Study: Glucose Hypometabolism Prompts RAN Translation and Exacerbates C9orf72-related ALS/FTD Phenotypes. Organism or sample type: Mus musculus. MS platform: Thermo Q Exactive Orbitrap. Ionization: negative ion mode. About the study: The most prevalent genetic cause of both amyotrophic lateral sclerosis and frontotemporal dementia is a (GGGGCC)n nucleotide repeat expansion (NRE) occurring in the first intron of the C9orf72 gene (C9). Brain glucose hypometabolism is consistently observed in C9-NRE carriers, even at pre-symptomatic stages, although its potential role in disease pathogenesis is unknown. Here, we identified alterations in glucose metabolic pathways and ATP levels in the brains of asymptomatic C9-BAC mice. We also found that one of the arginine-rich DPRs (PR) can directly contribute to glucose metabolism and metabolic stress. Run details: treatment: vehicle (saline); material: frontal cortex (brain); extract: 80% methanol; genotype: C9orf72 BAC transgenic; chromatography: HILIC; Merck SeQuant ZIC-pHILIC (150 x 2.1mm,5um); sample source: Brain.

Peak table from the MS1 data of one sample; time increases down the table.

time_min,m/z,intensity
8.64,135.050,2.4e4
8.64,291.007,2.3e4
8.64,89.140,2.1e4
8.64,401.156,2.0e4
8.64,123.989,1.8e4
8.64,116.043,1.7e4
8.64,272.026,1.7e4
8.66,143.991,7.8e4
8.66,256.086,7.5e4
8.66,354.083,7.3e4
8.66,329.171,3.8e4
8.68,253.031,2.3e5
8.68,209.004,3.4e4
8.70,242.052,2.3e5
8.70,163.025,2.3e5
8.70,146.966,1.7e5
8.70,188.972,6.2e4
8.70,265.044,4.4e4
8.70,372.093,4.2e4
8.70,193.035,3.6e4
8.70,84.991,2.4e4
8.70,141.985,2.0e4
8.72,187.010,1.7e5
8.72,236.953,5.6e4
8.72,172.994,3.4e4
8.72,160.977,2.8e4
8.72,237.025,2.7e4
8.72,255.012,2.1e4
8.72,185.057,1.9e4
8.74,219.014,2.2e5
8.74,80.975,5.9e4
8.74,248.054,5.8e4
8.74,225.061,5.1e4
8.74,383.122,4.4e4
8.74,199.072,3.9e4
8.74,284.990,3.0e4
8.74,82.972,3.0e4
8.74,360.130,2.9e4
8.74,211.097,2.0e4
8.74,269.013,1.8e4
8.76,313.931,1.7e5
8.76,262.069,1.4e5
8.76,354.032,8.4e4
8.76,135.031,6.5e4
8.76,237.950,4.5e4
8.76,344.072,4.2e4
8.76,326.110,2.9e4
8.76,196.011,2.6e4
8.76,128.030,2.4e4
8.76,314.930,2.2e4
8.76,164.028,2.1e4
8.76,295.920,1.8e4
8.76,195.051,1.7e4
8.78,118.918,1.4e5
8.78,201.113,7.9e4
8.78,320.011,7.2e4
8.78,142.975,6.7e4
8.78,203.067,4.3e4
8.78,217.030,3.2e4
8.78,121.004,1.9e4
8.80,126.020,2.1e5
8.80,338.073,1.9e5
8.80,159.077,1.8e5
8.80,215.033,1.1e5
8.80,192.034,9.4e4
8.80,318.046,2.6e4
8.80,180.030,2.0e4
8.80,242.080,1.7e4
8.83,218.963,9.6e4
8.83,241.080,2.4e4
8.85,336.057,6.9e4
8.85,125.900,5.9e4
8.85,317.995,4.1e4
8.85,225.055,2.6e4
8.87,311.062,4.5e4
8.87,242.044,3.0e4
8.87,250.986,1.8e4
8.87,201.004,1.8e4
8.87,293.051,1.8e4
8.89,293.000,2.4e4
8.89,138.023,1.8e4
8.91,358.987,1.6e5
8.91,202.012,1.5e5
8.91,350.109,9.7e4
8.91,359.038,6.7e4
8.91,436.964,4.0e4
8.91,157.014,3.5e4
8.91,209.989,2.5e4
8.91,389.049,2.4e4
8.91,139.007,2.1e4
8.91,100.012,1.8e4
8.93,137.035,1.5e5
8.93,267.025,6.7e4
8.93,365.036,4.6e4
8.93,381.009,4.4e4
8.93,349.028,2.9e4
8.93,135.020,2.2e4
8.93,148.040,1.8e4
8.95,116.972,4.2e4
8.95,124.985,3.4e4
8.95,141.022,2.3e4
8.97,157.036,2.0e5
8.97,173.093,2.0e5
8.97,168.078,4.0e4
8.97,255.096,2.4e4
9.00,134.865,3.0e4
9.00,345.015,2.5e4
9.00,112.922,1.9e4
9.00,145.087,1.8e4
9.00,447.035,1.8e4
9.02,155.046,2.1e5
9.02,124.986,9.5e4
9.02,329.018,7.1e4
9.02,132.868,6.4e4
9.02,127.997,1.8e4
9.04,135.971,2.2e5
9.04,315.039,4.8e4
9.04,173.082,4.6e4
9.04,175.072,3.6e4
9.04,219.045,3.1e4
9.04,170.833,2.6e4
9.04,363.023,2.5e4
9.04,277.025,2.0e4
9.06,217.048,9.9e4
9.06,125.028,9.3e4
9.06,125.900,7.1e4
9.06,112.015,3.4e4
9.06,214.833,2.9e4
9.06,133.052,2.5e4
9.06,168.836,1.8e4
9.08,272.972,7.0e4
9.08,132.982,3.8e4
9.08,201.088,2.3e4
9.10,307.070,2.0e5
9.10,125.991,1.9e5
9.10,126.905,1.8e5
9.10,206.994,1.1e5
9.10,89.047,5.8e4
9.10,106.981,5.0e4
9.10,283.035,3.7e4
9.10,288.997,3.6e4
9.10,463.012,2.5e4
9.10,103.957,2.0e4
9.13,300.953,2.0e5
9.13,315.003,1.1e5
9.13,316.034,6.4e4
9.13,202.969,6.1e4
9.13,203.023,4.8e4
9.13,239.040,3.9e4
9.13,263.012,3.1e4
9.13,285.045,2.7e4
9.13,97.004,1.8e4
9.13,108.996,1.7e4
9.15,299.955,1.8e5
9.15,124.987,1.5e5
9.15,454.911,1.1e5
9.15,159.030,1.1e5
9.15,79.957,5.3e4
9.15,215.023,5.1e4
9.15,276.931,3.3e4
9.15,358.923,3.0e4
9.15,114.031,2.5e4
9.15,532.888,1.8e4
9.15,103.004,1.7e4
9.17,383.114,1.9e5
9.17,365.075,1.3e5
9.17,124.954,9.7e4
9.17,335.065,6.0e4
9.17,418.901,2.2e4
9.17,129.092,2.1e4
9.17,272.097,1.8e4
9.19,135.031,6.3e4
9.19,119.038,5.0e4
9.19,387.026,2.8e4
9.19,465.117,2.5e4
9.19,118.969,2.4e4
9.19,157.062,1.8e4
9.21,173.056,2.8e5
9.21,127.076,5.1e4
9.21,246.981,4.5e4
9.21,141.011,3.0e4
9.21,258.921,3.0e4
9.21,236.992,2.4e4
9.21,406.902,2.3e4
9.21,328.984,2.0e4
9.21,155.947,1.8e4
9.21,204.970,1.7e4
9.21,291.027,1.7e4
9.23,116.929,6.5e4
9.23,363.093,2.7e4
9.25,125.900,5.5e4
9.25,254.961,4.0e4
9.25,250.986,2.9e4
9.25,212.835,2.8e4
9.25,157.025,1.7e4
9.25,346.974,1.7e4
9.28,310.902,7.8e4
9.28,205.083,6.3e4
9.28,328.964,4.7e4
9.28,174.962,3.3e4
